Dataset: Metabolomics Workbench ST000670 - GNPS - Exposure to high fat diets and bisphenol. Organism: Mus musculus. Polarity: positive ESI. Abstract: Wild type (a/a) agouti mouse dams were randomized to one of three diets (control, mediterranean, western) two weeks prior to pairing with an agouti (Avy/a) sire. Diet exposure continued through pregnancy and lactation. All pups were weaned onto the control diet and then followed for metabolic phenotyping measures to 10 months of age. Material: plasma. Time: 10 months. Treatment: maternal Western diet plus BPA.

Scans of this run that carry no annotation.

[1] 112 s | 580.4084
184.0732 14
504.3450 5
522.3563 100
525.3646 15
580.4086 8

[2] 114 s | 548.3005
104.1073 7
184.0733 82
339.2904 8
485.2654 100
489.2414 8
530.3607 16
544.3390 83

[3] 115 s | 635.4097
415.2551 22
597.4598 3
614.4837 70
635.4134 100

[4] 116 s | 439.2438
129.0548 4
135.0794 7
159.1181 4
161.1340 5
165.0312 7
183.0428 9
207.1026 7
229.0032 22
263.1304 7
319.1954 34
337.2053 100
379.1062 9
379.2171 13
379.2500 11
435.1699 54
439.2493 43

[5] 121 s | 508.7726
104.1074 23
125.0015 9
177.1104 12
178.1131 4
179.1148 4
184.0718 33
283.1743 28
284.1790 26
285.1800 34
409.3036 17
409.3285 26
425.1005 13
467.3831 20
467.4174 7
484.3150 5
484.3645 74
484.4099 100

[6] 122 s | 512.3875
104.1074 11
125.0000 8
184.0735 100
185.0766 25
186.0775 19
327.2895 6
492.3457 15
494.3513 30
510.3557 42

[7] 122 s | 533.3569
104.1070 9
146.9817 5
184.0742 8
328.2927 8
473.2650 16
474.2686 100
494.3514 8
512.3629 78

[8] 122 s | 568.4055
184.0733 14
474.2679 15
492.3438 6
510.3567 100
533.3419 27
568.4081 8

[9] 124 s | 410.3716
59.0626 34
299.2704 5
317.2790 4
317.2934 5
335.2947 58
352.3226 100
369.2001 4
369.2190 9
410.3732 45

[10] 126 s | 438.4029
89.0610 13
133.0858 25
177.1119 6
239.1491 100
421.3528 35

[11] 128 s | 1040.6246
510.3564 100
553.2565 6
589.3268 25
1040.6245 15

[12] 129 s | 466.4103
147.1170 6
223.0503 10
239.1452 6
244.9979 13
271.2076 6
279.1114 7
321.0293 15
335.1755 8
377.0908 34
431.3495 4
433.1556 100
466.4113 20

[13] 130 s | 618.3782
88.1129 26
531.2735 3
559.1714 2
569.2313 54
618.3788 100

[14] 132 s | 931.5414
443.3325 98
553.2531 100
617.1733 7
630.3775 17
630.5038 6

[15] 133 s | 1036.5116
119.0851 5
397.2008 6
443.3331 25
531.2740 100
546.3486 7
547.3558 9
548.2999 42
548.3627 6
553.2572 5
1036.5100 29

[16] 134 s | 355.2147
245.2253 15
263.2359 22
274.2765 16
295.1953 19
313.2071 77
331.2158 100
337.2763 15
349.2311 6
355.2179 11

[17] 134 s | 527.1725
125.0006 4
184.0723 37
185.0764 22
186.0774 25
187.0827 5
313.2059 31
331.2170 44
355.2143 6
355.2602 4
373.2242 7
399.3094 100
415.2848 49
510.1890 8
527.1766 34

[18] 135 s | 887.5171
399.3087 100
503.3065 4
531.2775 16
548.2980 8
672.5185 6
716.5552 23
721.5092 61
820.5749 11

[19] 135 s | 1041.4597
399.3076 100
510.3623 4
511.3576 7
546.3514 7
548.3176 6
553.2543 16
716.5555 7
721.5021 39
820.5660 4
887.5272 7
1041.4734 12

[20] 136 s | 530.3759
184.0726 20
341.3061 12
347.3156 5
471.3038 29
504.3433 6
522.3560 72
530.3792 100

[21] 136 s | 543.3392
341.3052 21
347.3134 8
471.3050 34
522.3561 26
530.3790 100

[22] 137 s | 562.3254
119.0860 3
162.9568 5
263.1290 7
341.3089 3
343.3113 3
397.2021 5
411.1826 3
487.2838 4
489.2841 9
503.2553 21
531.2737 54
546.3545 5
548.3022 5
548.3610 25
562.3285 100

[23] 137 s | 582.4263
184.0732 41
503.2554 7
524.3717 100
531.2756 6
562.3270 28
582.4269 9

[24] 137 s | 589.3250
59.0621 15
184.0728 13
506.3618 3
524.3711 45
562.3245 3
582.4237 3
589.3273 100

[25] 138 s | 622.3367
184.0728 4
477.2301 4
506.2929 8
524.3720 8
562.3143 8
589.3273 63
589.4304 100
622.3401 85

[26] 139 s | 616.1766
369.3017 1
428.3741 22
498.1507 3
557.1619 14
616.1772 100

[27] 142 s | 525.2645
86.0977 4
104.1080 21
105.1109 6
125.0000 7
184.0736 100
185.0765 33
342.3091 6
507.3647 59
523.6955 6

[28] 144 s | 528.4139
124.9999 15
184.0733 100
185.0762 5
186.0776 6
341.3058 17
447.2864 5
506.3591 26
510.3724 6
524.3718 17

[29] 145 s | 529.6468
104.1073 15
184.0726 50
185.0764 49
186.0775 79
187.0788 52
188.0839 25
341.3012 25
344.3045 11
470.3080 81
471.3051 37
506.3562 23
508.3618 12
509.3737 14
510.3694 100
511.3409 10
511.3742 36
524.3738 11
527.6808 6

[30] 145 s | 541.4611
89.0604 14
133.0855 47
134.0895 12
177.1115 17
178.1153 6
239.1505 5
283.1766 6
327.2017 91
328.2041 100
524.4255 34
539.7555 4

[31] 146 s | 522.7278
104.1078 10
125.0003 4
184.0724 100
339.2874 6
504.3445 19
506.3574 7

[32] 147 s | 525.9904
86.0974 4
104.1077 22
105.1106 6
124.9995 7
184.0735 100
185.0763 34
186.0774 17
507.3632 15
508.3664 34

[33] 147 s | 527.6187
104.1071 18
105.1100 8
124.9992 8
184.0731 100
185.0759 53
186.0776 59
187.0802 12
344.3122 5
507.3641 8
508.3647 14
509.3683 56
525.3749 21
525.6960 6

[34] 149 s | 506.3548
133.0871 3
177.1105 3
184.0721 4
283.1745 39
377.0857 4
447.2859 7
479.3920 16
496.3380 19
496.4185 65
506.3593 100

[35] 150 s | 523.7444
104.1079 22
124.9997 6
184.0735 100
341.3048 7
506.3608 45

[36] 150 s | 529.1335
125.0000 6
184.0734 99
341.3049 10
506.3586 30
524.3707 100

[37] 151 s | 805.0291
104.1074 9
184.0729 2
341.3034 2
447.2845 2
477.2259 2
503.2494 1
506.3595 11
513.8075 2
524.3708 11
525.3753 1
529.3801 6
538.3896 3
543.3457 8
543.8450 3
562.3180 3
583.2006 1
802.9618 1
805.0269 100

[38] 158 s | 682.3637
525.1775 2
581.2408 10
637.3046 19
659.2866 14
682.3624 100

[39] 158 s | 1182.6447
487.2776 6
546.3524 100
581.2432 5
637.3047 7
682.3619 24
1182.6501 41

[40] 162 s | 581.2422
184.0727 7
337.0224 9
393.0876 6
469.1148 5
520.3762 4
525.1785 19
538.3860 44
581.2416 100

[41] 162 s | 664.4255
184.0723 34
337.0222 8
393.0857 7
469.1117 5
525.1791 20
581.2405 100
637.3043 7
664.4167 90

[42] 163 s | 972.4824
581.2418 13
637.3040 100
638.3094 15
654.3315 23
655.3337 4
972.4821 9

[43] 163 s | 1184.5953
397.2008 5
531.2740 100
548.3002 7
581.2418 5
637.3046 26
654.3306 5
1184.5989 40

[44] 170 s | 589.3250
59.0625 32
119.0857 2
263.1278 4
397.2021 3
411.1812 2
531.2747 35
576.3314 13
589.3270 100

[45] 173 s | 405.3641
251.0611 6
319.2760 5
379.2780 100
397.1996 32
397.2541 10
397.3091 8

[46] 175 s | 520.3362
184.0734 12
279.2304 5
510.3522 8
510.3905 100
520.3406 29

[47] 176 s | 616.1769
184.0727 6
498.1508 2
520.3773 4
538.3878 39
557.1644 15
616.1771 100

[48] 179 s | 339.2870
84.0781 6
102.1256 6
127.0852 11
134.9922 5
135.1217 9
149.1267 12
195.0175 12
195.1404 11
208.9601 10
233.1727 12
237.0290 12
237.0583 20
256.9684 13
292.9876 48
339.2884 100

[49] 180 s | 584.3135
159.0793 36
175.0163 6
184.0714 17
231.0774 11
253.1207 7
483.1966 23
521.3672 5
538.3817 5
539.2535 100
539.3870 93
584.3159 69

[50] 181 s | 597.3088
59.0629 24
159.0793 12
175.0153 4
231.0744 6
253.1275 6
455.1317 16
483.1937 18
521.3785 6
537.2820 17
539.2596 68
539.3875 24
584.2081 8
584.2292 8
584.3137 83
584.3552 4
597.3033 100

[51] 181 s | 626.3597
88.1122 17
165.0884 3
432.3871 4
433.3958 3
455.1254 3
455.1427 2
537.2841 5
539.2539 18
539.3872 11
584.3024 10
584.4691 2
584.5169 2
597.2277 5
597.3100 31
597.3777 5
597.4523 29
609.4012 3
626.3574 100

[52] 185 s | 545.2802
119.0845 7
133.0648 7
229.0035 5
263.1275 14
307.1171 5
397.2012 9
411.1820 10
435.1664 17
531.2739 100
545.2793 8

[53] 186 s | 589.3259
59.0618 29
263.1262 14
307.1161 4
397.1978 13
411.1775 9
531.2709 100
576.3313 27
589.3264 45

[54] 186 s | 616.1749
397.1975 2
411.1800 1
498.1465 3
531.2719 15
557.1603 14
576.3326 5
589.3257 12
616.1768 100

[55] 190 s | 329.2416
98.9847 2
152.0640 6
271.2613 2
327.0770 19
327.1930 3
327.2890 47
329.2406 100

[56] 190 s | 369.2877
253.2521 17
327.2881 100
345.2995 39
351.3070 10
369.2862 72

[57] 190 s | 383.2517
253.2511 6
323.2231 9
327.2885 59
341.2355 70
345.2994 28
351.3049 5
359.2464 47
362.3271 6
369.2882 100
383.2560 60

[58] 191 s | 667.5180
184.0728 3
309.2111 4
323.2292 3
327.2191 19
341.2338 12
345.2328 11
359.2464 13
369.3324 5
383.2475 6
401.2584 5
515.3082 24
524.3691 21
552.4012 19
574.3834 63
607.4977 15
667.5186 100

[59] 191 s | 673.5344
327.2210 13
329.2415 100
341.2345 13
345.2303 14
359.2460 10
367.2802 13
383.2482 4
389.2653 6
515.3092 6
574.3846 16
607.4935 7
614.1807 4
667.5174 69
673.5339 38

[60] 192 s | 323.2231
56.9637 22
231.1091 29
302.3050 100

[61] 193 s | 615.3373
203.1426 5
219.1742 100
597.4023 31
615.3425 19

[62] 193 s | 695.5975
219.1736 20
351.3082 100
497.2813 5
597.4011 17
615.1940 6
615.3405 39
615.3889 4
616.1785 4
695.5999 24

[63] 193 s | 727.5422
327.2201 9
341.2372 7
345.2323 7
351.3079 11
383.2516 7
443.2697 26
517.3868 4
607.4988 8
641.3815 7
659.2864 5
667.5206 100
700.4570 18
727.5389 8

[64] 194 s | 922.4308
443.2684 5
521.1403 4
594.1709 6
638.1587 4
656.1704 90
667.5205 30
786.6104 8
922.4313 100

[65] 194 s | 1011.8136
656.1708 18
667.5203 100
727.5422 13
922.4319 18
1011.8154 100

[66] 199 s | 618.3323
367.2818 41
559.1673 4
618.3285 100

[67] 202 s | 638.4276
59.0616 18
165.0323 5
184.0735 5
353.1886 8
354.1853 5
394.0867 5
526.2206 5
581.2743 4
582.2538 7
582.2850 16
625.4322 100
638.4272 52

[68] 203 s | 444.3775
59.0625 70
184.0719 4
300.2231 4
315.1828 16
328.2153 7
337.2013 5
342.0078 5
342.2389 16
345.2547 5
359.2436 18
360.2490 23
361.1488 4
384.2435 4
399.2294 8
399.2589 15
409.2621 5
427.3160 4
444.3782 100

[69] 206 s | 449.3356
59.0623 100
383.3292 85
449.3361 81

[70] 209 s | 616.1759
184.0727 16
391.2815 3
498.1417 4
531.2747 6
531.4445 5
548.4607 4
557.1600 13
560.4060 5
578.4150 65
616.1760 100

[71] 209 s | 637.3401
531.2858 6
557.1663 19
560.4120 4
578.4138 30
616.1745 100
637.3392 22

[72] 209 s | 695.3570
59.0615 9
581.2607 13
616.1779 6
637.3104 100
654.3380 14
659.2949 44
677.3017 10
695.3582 62

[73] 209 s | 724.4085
88.1119 18
580.5399 9
581.2755 8
637.3015 79
637.3364 37
654.3276 15
654.3561 8
659.2964 67
695.3566 100
695.3922 14
695.4161 8

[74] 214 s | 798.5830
149.0231 25
167.0335 10
279.1592 11
391.2846 100
471.3440 7
515.3333 14
